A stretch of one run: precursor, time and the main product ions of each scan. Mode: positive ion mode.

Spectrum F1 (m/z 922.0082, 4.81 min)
(140.0740, 7),
(167.0795, 5),
(177.0562, 5),
(194.1162, 6),
(201.0890, 6),
(216.9187, 6),
(240.1006, 5),
(303.1042, 7),
(304.1801, 6),
(305.1714, 40),
(306.1808, 6),
(314.1553, 6),
(433.1667, 5),
(527.0559, 6),
(622.0505, 6),
(789.9933, 6),
(922.0098, 100)

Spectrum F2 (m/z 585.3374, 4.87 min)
(102.0929, 4),
(123.1167, 8),
(159.0654, 18),
(160.0637, 6),
(176.0928, 6),
(202.1046, 14),
(216.1236, 100),
(217.1302, 10),
(242.1411, 9),
(324.2166, 8),
(371.2222, 7),
(558.0107, 7),
(585.3409, 9)

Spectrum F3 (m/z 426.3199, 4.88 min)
(98.9815, 4),
(102.0939, 100),
(103.0943, 10),
(123.1190, 40),
(128.1069, 11),
(140.1437, 4),
(145.0572, 10),
(197.0222, 4),
(202.1047, 27),
(203.1150, 15),
(203.1400, 4),
(229.0784, 5),
(272.9463, 6),
(306.2064, 4),
(324.1944, 5),
(332.2132, 7),
(349.1994, 5),
(351.1889, 6),
(362.2669, 7),
(363.0369, 4),
(384.1954, 5),
(426.3203, 27)

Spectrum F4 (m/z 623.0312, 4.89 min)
(287.9484, 5),
(289.9453, 6),
(290.9294, 5),
(311.9477, 4),
(331.9532, 11),
(351.9605, 9),
(353.9571, 5),
(391.9769, 4),
(393.9705, 23),
(395.9672, 5),
(413.9763, 17),
(415.9716, 15),
(455.9870, 20),
(457.9855, 7),
(475.9931, 24),
(477.9889, 37),
(478.9865, 4),
(540.0064, 100),
(541.0070, 13),
(558.0168, 32),
(559.0195, 4),
(623.0322, 88)

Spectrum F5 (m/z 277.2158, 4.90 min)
(101.9430, 6),
(102.0934, 13),
(105.0722, 6),
(106.0910, 7),
(135.1187, 7),
(137.0976, 5),
(144.9506, 6),
(145.0498, 6),
(156.0840, 5),
(159.0808, 6),
(185.1306, 8),
(202.1019, 6),
(205.1052, 5),
(221.0903, 5),
(222.0663, 5),
(231.2455, 7),
(236.1638, 6),
(247.0877, 6),
(257.2654, 24),
(274.2711, 19),
(275.2767, 100)

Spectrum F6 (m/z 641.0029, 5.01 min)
(169.9754, 7),
(170.9655, 8),
(176.0402, 7),
(185.0396, 8),
(217.0160, 9),
(229.9521, 7),
(253.0817, 7),
(298.8848, 8),
(337.2094, 7),
(419.0893, 8),
(473.5008, 8),
(519.0364, 10),
(563.0439, 7),
(570.0952, 9),
(582.0031, 16),
(601.9676, 8),
(602.0236, 100),
(603.0276, 11),
(631.0236, 10)

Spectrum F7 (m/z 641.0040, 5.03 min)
(151.0137, 5),
(211.1404, 4),
(217.1194, 4),
(227.1137, 4),
(237.0705, 4),
(241.0070, 4),
(267.9893, 5),
(276.8876, 4),
(330.9935, 6),
(333.1742, 6),
(339.0244, 5),
(355.0136, 5),
(429.0562, 5),
(509.0601, 4),
(517.9880, 4),
(542.0039, 5),
(562.0115, 6),
(582.0117, 9),
(599.1508, 4),
(602.0225, 100),
(603.0276, 10),
(622.0266, 8)

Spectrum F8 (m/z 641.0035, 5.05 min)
(118.0033, 13),
(159.0452, 9),
(199.1481, 11),
(216.1257, 15),
(282.9377, 13),
(293.1332, 10),
(295.0934, 9),
(325.0570, 13),
(338.2233, 11),
(373.1253, 8),
(456.9619, 8),
(461.0529, 8),
(518.0152, 13),
(521.6348, 10),
(530.7316, 8),
(546.9935, 9),
(558.0025, 9),
(588.6997, 9),
(602.0220, 100),
(603.0372, 39),
(619.9579, 13),
(641.0118, 19)

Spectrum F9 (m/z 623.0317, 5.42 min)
(287.9479, 4),
(289.9422, 6),
(290.9281, 5),
(331.9523, 11),
(351.9619, 7),
(353.9561, 5),
(373.9621, 5),
(393.9714, 23),
(395.9654, 5),
(413.9756, 14),
(415.9709, 13),
(416.9616, 4),
(455.9874, 20),
(457.9833, 5),
(475.9947, 26),
(477.9898, 35),
(478.9905, 4),
(540.0062, 100),
(541.0092, 12),
(558.0171, 29),
(559.0184, 4),
(623.0317, 98)

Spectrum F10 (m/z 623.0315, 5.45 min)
(287.9465, 7),
(289.9443, 8),
(291.9392, 4),
(329.9613, 4),
(331.9536, 13),
(333.9471, 5),
(351.9573, 10),
(353.9547, 6),
(373.9625, 5),
(393.9701, 24),
(413.9764, 17),
(415.9732, 15),
(455.9870, 23),
(457.9849, 5),
(475.9928, 24),
(477.9886, 38),
(478.9854, 6),
(540.0052, 100),
(541.0079, 13),
(558.0164, 33),
(559.0214, 5),
(623.0313, 98)

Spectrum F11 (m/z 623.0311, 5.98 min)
(125.9928, 5),
(269.9380, 6),
(287.9467, 7),
(289.9440, 7),
(291.9383, 5),
(331.9540, 13),
(333.9488, 5),
(351.9594, 11),
(353.9540, 5),
(393.9696, 25),
(395.9683, 4),
(413.9751, 16),
(415.9705, 15),
(455.9855, 21),
(457.9785, 5),
(475.9934, 24),
(477.9890, 42),
(478.9920, 6),
(540.0048, 98),
(541.0093, 13),
(558.0153, 34),
(623.0301, 100)

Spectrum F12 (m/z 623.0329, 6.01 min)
(289.9423, 6),
(331.9528, 9),
(351.9619, 7),
(353.9545, 5),
(393.9699, 18),
(395.9677, 4),
(413.9747, 13),
(415.9706, 11),
(455.9860, 18),
(457.9868, 5),
(475.9919, 20),
(477.9902, 36),
(478.9843, 5),
(540.0057, 92),
(541.0083, 12),
(558.0159, 34),
(559.0211, 4),
(623.0317, 100)

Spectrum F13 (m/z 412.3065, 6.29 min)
(102.0934, 7),
(109.0999, 4),
(123.1186, 19),
(145.0509, 16),
(202.1068, 100),
(203.1117, 10),
(228.1260, 9),
(239.2435, 4),
(283.2613, 50),
(284.2625, 7),
(312.2518, 5),
(312.7649, 4),
(324.2167, 11),
(325.2142, 4),
(340.3205, 39),
(341.2453, 3),
(341.3216, 15),
(369.1941, 6),
(385.2690, 3),
(397.4265, 3),
(402.2112, 4)

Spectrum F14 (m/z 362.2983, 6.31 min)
(95.0871, 3),
(102.0931, 69),
(103.0994, 10),
(108.0890, 4),
(123.0962, 5),
(123.1169, 10),
(128.1091, 7),
(162.0748, 7),
(175.1488, 3),
(202.1103, 8),
(230.1839, 4),
(283.2619, 80),
(284.2690, 20),
(285.2644, 4),
(302.1958, 72),
(303.2025, 11),
(324.2194, 9),
(337.2067, 6),
(340.3221, 100),
(341.3276, 15),
(342.3274, 5),
(360.2649, 4)

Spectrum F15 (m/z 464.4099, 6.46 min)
(102.0931, 17),
(107.0850, 4),
(263.2362, 3),
(307.2610, 57),
(308.2691, 6),
(324.2940, 10),
(341.1978, 3),
(364.3215, 100),
(365.3244, 22),
(366.3258, 5),
(408.3495, 6),
(464.4130, 22)

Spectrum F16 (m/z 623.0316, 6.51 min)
(269.9367, 5),
(289.9428, 7),
(290.9271, 5),
(291.9385, 4),
(329.9565, 4),
(331.9523, 10),
(333.9489, 4),
(351.9601, 7),
(353.9551, 4),
(373.9656, 4),
(393.9698, 19),
(413.9769, 12),
(415.9726, 12),
(455.9854, 18),
(457.9844, 7),
(475.9920, 20),
(477.9876, 37),
(478.9958, 4),
(540.0046, 98),
(541.0084, 12),
(558.0161, 31),
(623.0308, 100)

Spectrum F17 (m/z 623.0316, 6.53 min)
(269.9364, 5),
(289.9442, 8),
(291.9381, 5),
(331.9534, 12),
(333.9467, 4),
(351.9586, 10),
(353.9538, 4),
(373.9619, 4),
(393.9697, 21),
(395.9660, 5),
(413.9772, 16),
(415.9729, 13),
(455.9887, 19),
(457.9801, 6),
(475.9941, 23),
(477.9890, 38),
(478.9911, 4),
(540.0062, 100),
(541.0081, 10),
(558.0175, 33),
(559.0187, 5),
(623.0314, 93)

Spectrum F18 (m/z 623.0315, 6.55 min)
(125.9926, 4),
(287.9470, 4),
(289.9438, 6),
(291.9406, 4),
(311.9477, 4),
(331.9540, 14),
(333.9511, 5),
(351.9588, 9),
(353.9563, 5),
(391.9715, 4),
(393.9706, 23),
(413.9760, 17),
(415.9716, 13),
(455.9873, 21),
(457.9811, 7),
(475.9926, 26),
(477.9897, 41),
(478.9890, 4),
(540.0067, 100),
(541.0074, 12),
(558.0189, 33),
(623.0345, 86)

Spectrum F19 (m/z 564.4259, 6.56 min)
(95.0884, 8),
(102.0931, 5),
(109.1015, 4),
(110.1092, 4),
(123.1174, 35),
(164.9377, 3),
(307.2609, 28),
(308.2632, 6),
(324.2887, 7),
(364.3206, 100),
(365.3228, 35),
(366.3269, 4),
(390.3313, 7),
(564.4317, 17)

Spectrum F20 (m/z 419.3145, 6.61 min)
(102.0940, 14),
(119.0837, 9),
(123.1197, 27),
(140.1456, 14),
(146.0524, 8),
(155.0101, 8),
(159.0666, 15),
(202.1056, 100),
(203.1084, 11),
(216.1229, 73),
(217.1289, 7),
(283.2074, 7),
(283.2661, 31),
(284.2633, 15),
(300.2880, 7),
(324.2151, 9),
(326.2391, 8),
(336.9521, 8),
(340.3234, 84),
(341.3253, 12),
(370.4435, 7),
(393.2197, 7)

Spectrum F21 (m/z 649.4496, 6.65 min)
(124.0961, 2),
(158.9557, 1),
(173.1274, 1),
(202.1104, 1),
(258.9314, 1),
(282.2793, 1),
(315.0790, 1),
(317.1799, 1),
(335.1803, 1),
(335.2246, 2),
(336.1757, 1),
(337.2353, 1),
(344.2195, 1),
(375.2491, 1),
(376.2172, 1),
(435.3612, 3),
(463.1478, 2),
(501.1727, 1),
(525.0335, 1),
(624.0317, 1),
(647.4466, 2),
(649.4494, 100)

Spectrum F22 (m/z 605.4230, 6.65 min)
(107.0915, 1),
(123.0793, 1),
(140.0705, 1),
(164.9350, 1),
(215.0229, 1),
(228.1215, 1),
(229.1149, 1),
(234.1425, 1),
(247.2004, 1),
(249.0992, 1),
(268.9620, 1),
(283.2584, 1),
(307.2311, 1),
(325.2084, 1),
(340.3219, 1),
(437.2364, 1),
(451.3441, 1),
(529.1312, 1),
(559.9534, 1),
(589.0714, 1),
(603.3960, 1),
(605.4240, 100)

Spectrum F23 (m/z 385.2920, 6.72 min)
(99.0476, 3),
(102.0899, 3),
(109.1053, 4),
(121.1038, 3),
(123.1099, 4),
(143.1005, 4),
(188.0413, 3),
(202.1091, 5),
(217.1053, 4),
(219.1705, 3),
(268.2995, 3),
(316.1917, 3),
(375.9474, 4),
(383.4512, 5),
(385.2902, 100)

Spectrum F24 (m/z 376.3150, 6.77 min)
(95.0878, 6),
(102.0900, 8),
(138.1252, 5),
(140.1468, 8),
(145.0493, 15),
(162.0739, 18),
(202.1084, 100),
(203.1131, 9),
(267.2693, 5),
(285.1860, 8),
(311.2490, 6),
(311.2950, 57),
(312.2935, 14),
(324.2122, 22),
(325.2265, 9),
(339.7755, 7),
(341.2443, 10),
(341.3257, 5),
(343.2227, 7),
(368.3539, 62),
(369.3553, 23),
(376.3176, 25)

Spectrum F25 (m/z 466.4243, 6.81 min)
(102.0942, 23),
(121.0643, 4),
(123.1206, 5),
(265.2565, 4),
(309.2765, 72),
(310.2789, 12),
(310.3099, 7),
(326.3029, 17),
(327.3099, 4),
(366.2402, 4),
(366.3355, 100),
(367.3369, 47),
(393.3420, 4),
(410.3605, 4),
(466.4225, 41)

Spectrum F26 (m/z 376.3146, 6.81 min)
(102.0954, 17),
(123.1180, 21),
(124.1225, 7),
(125.0994, 6),
(145.0486, 13),
(154.1223, 8),
(162.0797, 10),
(202.1068, 100),
(203.1116, 5),
(227.1412, 8),
(302.1719, 8),
(302.2037, 12),
(311.2914, 37),
(312.3028, 5),
(317.2036, 6),
(324.2104, 9),
(335.1746, 5),
(341.2456, 8),
(343.2146, 8),
(368.3493, 62),
(369.3527, 24),
(376.3130, 10)

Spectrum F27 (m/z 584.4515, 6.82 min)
(101.0199, 5),
(102.0970, 6),
(102.8490, 5),
(123.1202, 8),
(141.0691, 5),
(145.1035, 5),
(147.1190, 7),
(159.1176, 6),
(183.1168, 11),
(185.1203, 5),
(207.1440, 5),
(225.1681, 9),
(283.2624, 16),
(284.2646, 5),
(300.3035, 9),
(321.2060, 5),
(339.8861, 5),
(340.3200, 100),
(341.3287, 31),
(366.3315, 5),
(558.0099, 11),
(584.4543, 13)

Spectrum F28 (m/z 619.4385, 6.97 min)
(287.9487, 3),
(289.9431, 4),
(291.9379, 3),
(329.9612, 3),
(331.9532, 7),
(333.9492, 3),
(351.9579, 7),
(373.9618, 3),
(393.9699, 13),
(395.9677, 4),
(413.9758, 8),
(415.9727, 9),
(455.9855, 12),
(457.9858, 5),
(475.9947, 13),
(477.9893, 27),
(478.9933, 3),
(540.0060, 67),
(541.0099, 4),
(558.0159, 24),
(559.0253, 3),
(619.4395, 100)

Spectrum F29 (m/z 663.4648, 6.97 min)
(125.1001, 1),
(133.0669, 1),
(178.1229, 2),
(199.1067, 1),
(199.1417, 1),
(216.9754, 1),
(222.8669, 1),
(284.3246, 1),
(291.2315, 1),
(339.1936, 2),
(340.3175, 1),
(354.7952, 2),
(393.3122, 1),
(395.1656, 1),
(461.2662, 1),
(495.2599, 2),
(576.1971, 1),
(622.0340, 4),
(663.4651, 100)

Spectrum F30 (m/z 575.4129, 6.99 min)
(102.0934, 1),
(123.1194, 1),
(128.1100, 1),
(307.2656, 3),
(364.3229, 11),
(365.3257, 1),
(390.3387, 1),
(519.2615, 5),
(520.2627, 1),
(575.4125, 100)

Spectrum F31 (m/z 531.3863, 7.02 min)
(175.0412, 1),
(251.0466, 4),
(298.3466, 1),
(307.1081, 10),
(349.1854, 1),
(363.1707, 13),
(364.1707, 1),
(419.1882, 1),
(419.2342, 1),
(529.3783, 1),
(531.3862, 100)

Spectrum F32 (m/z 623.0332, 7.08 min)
(287.9481, 3),
(289.9438, 6),
(290.9282, 4),
(291.9369, 4),
(329.9561, 4),
(331.9521, 9),
(333.9484, 5),
(351.9612, 7),
(393.9701, 23),
(395.9656, 4),
(411.9807, 4),
(413.9751, 13),
(415.9736, 15),
(455.9864, 21),
(457.9819, 6),
(475.9929, 20),
(477.9888, 38),
(478.9936, 4),
(540.0057, 99),
(541.0083, 12),
(558.0161, 30),
(623.0321, 100)

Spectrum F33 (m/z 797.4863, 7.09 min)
(497.2828, 13),
(498.2904, 4),
(519.2605, 100),
(520.2640, 29),
(521.2668, 5)

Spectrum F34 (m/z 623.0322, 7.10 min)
(287.9485, 4),
(289.9456, 7),
(290.9248, 4),
(309.9535, 4),
(331.9541, 12),
(333.9511, 5),
(351.9605, 9),
(352.9466, 5),
(353.9556, 4),
(393.9706, 24),
(395.9669, 4),
(413.9752, 17),
(415.9732, 12),
(455.9868, 22),
(457.9845, 8),
(475.9917, 23),
(477.9899, 38),
(478.9886, 5),
(540.0069, 100),
(541.0101, 12),
(558.0168, 29),
(623.0331, 93)

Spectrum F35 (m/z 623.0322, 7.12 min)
(245.9388, 4),
(269.9377, 4),
(287.9485, 5),
(289.9424, 9),
(290.9289, 5),
(331.9534, 12),
(333.9500, 4),
(351.9615, 9),
(353.9554, 5),
(373.9632, 5),
(393.9697, 26),
(413.9760, 15),
(415.9727, 14),
(455.9882, 21),
(457.9857, 5),
(475.9930, 23),
(477.9895, 41),
(540.0063, 100),
(541.0059, 11),
(558.0171, 33),
(559.0181, 5),
(623.0319, 83)

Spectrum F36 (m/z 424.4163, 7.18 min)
(102.0920, 14),
(131.1220, 5),
(136.0527, 5),
(202.1090, 9),
(219.2126, 5),
(221.2257, 8),
(227.1398, 5),
(232.1404, 6),
(277.1794, 5),
(282.9252, 5),
(283.2627, 100),
(284.2263, 5),
(284.2675, 26),
(297.2791, 5),
(300.2883, 36),
(301.2982, 6),
(302.2986, 6),
(324.2083, 6),
(340.3182, 77),
(341.3201, 7),
(368.3565, 7),
(424.4172, 36)

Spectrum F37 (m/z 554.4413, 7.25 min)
(97.1041, 4),
(102.0944, 13),
(123.1170, 13),
(140.9817, 4),
(147.1086, 4),
(283.2632, 55),
(284.2669, 7),
(291.2250, 4),
(296.3330, 9),
(297.3331, 6),
(299.1982, 4),
(340.3203, 100),
(341.3273, 27),
(342.3108, 4),
(342.3378, 5),
(348.1572, 4),
(366.3315, 10),
(367.3409, 4),
(368.3443, 4),
(524.3794, 3),
(551.6060, 6),
(552.6008, 8)

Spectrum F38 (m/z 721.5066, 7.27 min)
(164.0105, 5),
(184.0678, 4),
(195.1043, 6),
(216.9133, 4),
(248.1187, 5),
(249.9047, 4),
(271.0337, 4),
(309.0783, 4),
(349.2359, 5),
(650.2723, 4),
(721.5106, 100)

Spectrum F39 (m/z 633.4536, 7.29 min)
(162.0696, 1),
(221.1214, 1),
(221.2310, 1),
(301.1451, 1),
(301.2112, 2),
(303.2420, 1),
(305.2444, 1),
(319.2185, 2),
(335.2210, 6),
(336.2207, 1),
(353.2285, 1),
(353.2684, 1),
(368.2741, 1),
(372.1113, 1),
(379.2565, 1),
(399.1895, 1),
(454.2954, 1),
(613.4468, 7),
(614.4600, 3),
(631.3994, 1),
(631.4549, 12),
(633.4558, 100)

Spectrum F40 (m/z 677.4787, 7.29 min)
(123.1160, 3),
(162.9990, 3),
(189.1634, 3),
(216.9236, 3),
(229.0664, 3),
(260.9839, 3),
(263.1208, 3),
(287.1254, 3),
(313.2658, 3),
(345.2410, 5),
(346.2849, 3),
(347.0966, 3),
(347.2532, 3),
(349.2949, 3),
(350.2961, 5),
(353.2650, 7),
(374.2991, 3),
(677.4803, 100)

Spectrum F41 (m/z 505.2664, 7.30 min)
(123.1185, 7),
(124.1134, 19),
(136.0536, 100),
(137.0567, 9),
(138.0506, 28),
(162.0692, 5),
(218.1323, 5)

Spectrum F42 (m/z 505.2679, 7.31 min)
(123.1189, 7),
(124.1127, 25),
(136.0535, 100),
(137.0570, 6),
(138.0503, 30),
(162.0701, 6),
(218.1324, 3)

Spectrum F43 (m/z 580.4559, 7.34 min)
(102.0935, 8),
(123.1194, 19),
(309.2778, 20),
(310.2805, 6),
(326.2974, 4),
(366.3361, 100),
(367.3383, 27),
(368.3391, 4),
(392.3466, 4),
(578.6735, 3),
(580.4590, 10)

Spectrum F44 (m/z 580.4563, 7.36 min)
(102.0965, 7),
(105.0737, 5),
(123.1171, 19),
(133.0515, 5),
(153.0488, 5),
(160.1215, 5),
(177.0899, 8),
(182.1092, 5),
(195.1193, 9),
(199.1452, 6),
(223.0150, 5),
(225.1674, 4),
(286.1548, 5),
(309.2812, 31),
(310.2742, 5),
(310.2972, 6),
(326.3091, 5),
(366.3368, 100),
(367.3411, 23),
(392.3407, 5),
(578.6616, 11),
(580.4567, 11)

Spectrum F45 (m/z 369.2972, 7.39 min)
(133.0654, 2),
(133.1012, 3),
(139.1138, 2),
(145.0462, 4),
(163.0968, 2),
(173.1339, 2),
(198.0641, 2),
(202.1129, 2),
(223.0958, 2),
(251.1260, 2),
(283.2540, 2),
(284.2938, 2),
(299.0638, 2),
(311.2923, 5),
(323.3187, 2),
(324.3622, 3),
(331.1242, 2),
(335.1663, 6),
(335.2598, 2),
(351.1385, 2),
(354.1962, 3),
(369.2974, 100)

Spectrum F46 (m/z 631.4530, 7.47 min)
(195.0980, 18),
(235.1324, 5),
(301.2097, 11),
(302.2165, 4),
(317.2076, 15),
(318.2107, 6),
(319.2229, 54),
(320.2236, 10),
(321.2313, 4),
(333.2010, 4),
(335.2177, 100),
(336.2225, 27),
(337.2322, 8),
(338.2289, 3),
(353.2292, 9),
(613.4495, 5),
(629.4309, 19),
(631.4573, 40)

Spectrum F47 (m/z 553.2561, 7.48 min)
(123.0032, 3),
(130.0758, 2),
(171.0825, 2),
(190.1760, 3),
(199.1368, 3),
(202.1148, 2),
(203.1842, 2),
(253.1066, 2),
(271.0880, 2),
(296.3282, 7),
(297.3619, 2),
(303.1088, 2),
(328.1940, 2),
(395.3150, 2),
(403.1721, 2),
(410.3267, 2),
(419.1797, 9),
(420.1971, 4),
(495.2615, 2),
(550.6140, 7),
(551.5906, 10),
(553.2575, 100)

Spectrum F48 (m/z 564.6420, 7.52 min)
(109.1015, 4),
(117.0698, 3),
(119.0902, 2),
(145.1001, 2),
(151.1140, 2),
(157.1008, 2),
(159.1105, 2),
(164.9337, 2),
(165.0618, 2),
(196.1275, 2),
(197.1345, 2),
(213.1538, 2),
(225.1642, 2),
(256.3020, 2),
(263.1801, 2),
(267.1714, 2),
(282.2819, 3),
(310.3085, 2),
(312.3627, 2),
(350.2692, 2),
(368.3561, 2),
(564.6413, 100)

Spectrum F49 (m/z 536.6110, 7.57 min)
(109.0670, 2),
(233.1289, 2),
(253.0769, 2),
(253.1586, 2),
(258.0840, 2),
(282.3228, 2),
(284.3296, 7),
(285.3321, 3),
(311.1946, 2),
(315.1576, 2),
(329.0956, 2),
(330.1631, 2),
(331.1277, 2),
(347.0804, 2),
(363.1767, 3),
(367.8199, 2),
(420.2935, 2),
(477.2494, 2),
(479.2462, 3),
(497.2627, 2),
(520.5427, 2),
(536.6099, 100)

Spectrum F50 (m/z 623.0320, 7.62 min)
(269.9353, 5),
(287.9468, 4),
(289.9427, 9),
(291.9376, 5),
(329.9587, 5),
(331.9535, 12),
(333.9516, 5),
(351.9599, 9),
(353.9544, 5),
(373.9623, 4),
(393.9694, 22),
(413.9759, 13),
(415.9709, 17),
(455.9867, 22),
(457.9844, 7),
(475.9925, 23),
(477.9896, 34),
(540.0057, 100),
(541.0068, 11),
(558.0168, 32),
(559.0198, 4),
(623.0311, 97)

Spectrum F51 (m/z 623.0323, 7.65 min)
(269.9360, 5),
(289.9429, 8),
(309.9516, 5),
(329.9592, 5),
(331.9535, 14),
(333.9501, 5),
(351.9609, 9),
(353.9557, 5),
(373.9658, 6),
(393.9699, 25),
(395.9669, 5),
(413.9760, 20),
(415.9731, 16),
(455.9866, 21),
(457.9824, 7),
(475.9956, 25),
(477.9907, 39),
(478.9877, 5),
(540.0063, 100),
(541.0056, 12),
(558.0165, 35),
(623.0335, 96)

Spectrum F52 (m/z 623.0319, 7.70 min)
(269.9359, 5),
(289.9435, 8),
(291.9387, 4),
(329.9583, 5),
(331.9550, 12),
(333.9517, 4),
(351.9586, 9),
(353.9565, 5),
(373.9655, 5),
(393.9698, 23),
(395.9677, 4),
(413.9782, 16),
(415.9714, 13),
(455.9880, 21),
(457.9821, 5),
(475.9932, 23),
(477.9893, 37),
(478.9886, 5),
(540.0061, 100),
(541.0093, 13),
(558.0179, 38),
(623.0323, 93)

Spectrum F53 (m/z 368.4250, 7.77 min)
(107.0831, 1),
(124.0834, 1),
(161.1349, 1),
(163.1485, 1),
(175.0950, 1),
(181.0718, 1),
(198.2210, 2),
(200.2386, 12),
(202.2458, 1),
(209.0934, 1),
(222.2222, 1),
(227.2155, 1),
(269.1403, 1),
(284.2894, 1),
(290.2830, 1),
(336.3206, 1),
(341.3550, 1),
(350.3713, 1),
(366.3520, 1),
(366.4048, 3),
(368.4228, 100)

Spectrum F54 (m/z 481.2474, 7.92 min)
(106.0382, 3),
(138.1039, 3),
(145.1125, 3),
(149.1370, 4),
(156.0691, 3),
(185.1541, 4),
(202.1013, 3),
(213.1439, 3),
(235.0487, 4),
(253.0646, 3),
(264.2753, 2),
(275.0913, 4),
(276.0879, 3),
(285.2182, 4),
(294.2758, 3),
(337.1506, 3),
(366.9236, 3),
(422.8376, 3),
(425.1888, 17),
(426.0836, 3),
(426.8208, 3),
(481.2477, 100)

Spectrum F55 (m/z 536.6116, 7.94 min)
(123.1166, 1),
(146.0532, 1),
(179.0673, 1),
(185.0631, 1),
(186.1913, 1),
(206.8975, 1),
(247.1630, 1),
(259.2435, 1),
(284.3266, 6),
(306.9879, 1),
(307.1071, 1),
(314.1648, 1),
(347.1317, 1),
(373.1678, 1),
(406.1340, 1),
(426.8205, 1),
(479.3183, 1),
(481.2581, 1),
(497.2740, 1),
(499.2591, 1),
(520.5370, 1),
(536.6118, 100)

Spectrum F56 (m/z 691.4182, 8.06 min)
(107.0839, 3),
(122.0994, 2),
(123.1259, 4),
(165.1655, 2),
(175.1558, 3),
(177.0878, 2),
(200.1679, 3),
(204.0414, 3),
(219.1738, 5),
(226.9509, 2),
(251.1087, 3),
(279.1282, 3),
(323.2017, 4),
(332.9117, 2),
(357.2107, 3),
(476.3052, 3),
(574.4687, 3),
(623.4501, 3),
(635.4257, 5),
(651.3882, 3),
(689.3919, 3),
(691.4205, 100)

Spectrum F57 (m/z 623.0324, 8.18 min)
(287.9492, 4),
(289.9458, 6),
(290.9270, 4),
(331.9547, 9),
(351.9593, 7),
(353.9547, 4),
(373.9634, 4),
(393.9701, 20),
(413.9762, 14),
(415.9715, 13),
(455.9888, 17),
(457.9809, 5),
(475.9924, 19),
(477.9887, 33),
(540.0057, 96),
(541.0065, 10),
(558.0164, 29),
(559.0187, 4),
(620.7065, 5),
(623.0331, 100)

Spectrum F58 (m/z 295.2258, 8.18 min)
(131.0868, 44),
(163.1444, 38),
(175.1559, 43),
(189.1695, 50),
(253.0914, 72),
(266.1028, 72),
(267.1072, 37),
(269.1251, 60),
(277.2252, 57),
(281.1312, 100),
(282.1283, 38)

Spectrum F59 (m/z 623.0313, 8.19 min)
(287.9460, 4),
(289.9422, 4),
(331.9527, 10),
(351.9590, 7),
(393.9699, 17),
(395.9667, 4),
(413.9764, 14),
(415.9731, 12),
(455.9875, 18),
(457.9842, 6),
(475.9925, 18),
(477.9896, 35),
(478.9864, 5),
(540.0062, 93),
(541.0087, 9),
(558.0171, 27),
(559.0225, 4),
(623.0317, 100)

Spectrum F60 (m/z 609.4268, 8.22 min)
(195.1005, 1),
(235.1302, 1),
(267.2643, 1),
(279.2355, 1),
(285.0123, 1),
(293.0060, 1),
(296.3224, 1),
(317.2130, 1),
(329.2408, 5),
(333.2000, 2),
(335.2200, 4),
(352.3895, 1),
(355.0711, 2),
(356.0743, 1),
(571.4428, 1),
(593.2866, 1),
(606.4928, 1),
(606.6486, 2),
(606.6852, 2),
(607.3950, 1),
(607.4711, 1),
(609.4266, 100)

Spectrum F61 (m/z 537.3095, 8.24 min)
(536.6104, 13),
(537.3091, 100),
(537.6121, 5)

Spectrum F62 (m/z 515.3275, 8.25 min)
(197.0358, 13),
(215.0495, 5),
(291.0781, 41),
(292.0796, 8),
(347.1395, 85),
(348.1422, 16),
(403.2028, 100),
(404.2049, 23),
(405.2043, 3),
(459.2669, 20),
(460.2662, 6)

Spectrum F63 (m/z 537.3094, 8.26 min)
(109.1037, 1),
(123.1113, 1),
(133.1013, 1),
(163.0791, 1),
(184.8924, 1),
(256.2614, 2),
(264.1805, 1),
(280.2631, 1),
(281.2999, 1),
(282.2791, 4),
(283.2774, 1),
(284.3288, 4),
(311.2949, 1),
(387.3146, 1),
(534.3215, 1),
(535.2911, 1),
(535.3292, 1),
(535.5724, 1),
(537.3099, 100)

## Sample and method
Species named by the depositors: Trachymyrmex septentrionalis
Mass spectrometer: maXis
Study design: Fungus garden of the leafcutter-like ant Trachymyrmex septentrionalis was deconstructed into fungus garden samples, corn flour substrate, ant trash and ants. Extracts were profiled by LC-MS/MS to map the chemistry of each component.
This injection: method: C18 reversed phase, ESI positive, maXis Q-TOF; material: corn flour; extract: dichloromethane:methanol 2:1
Study: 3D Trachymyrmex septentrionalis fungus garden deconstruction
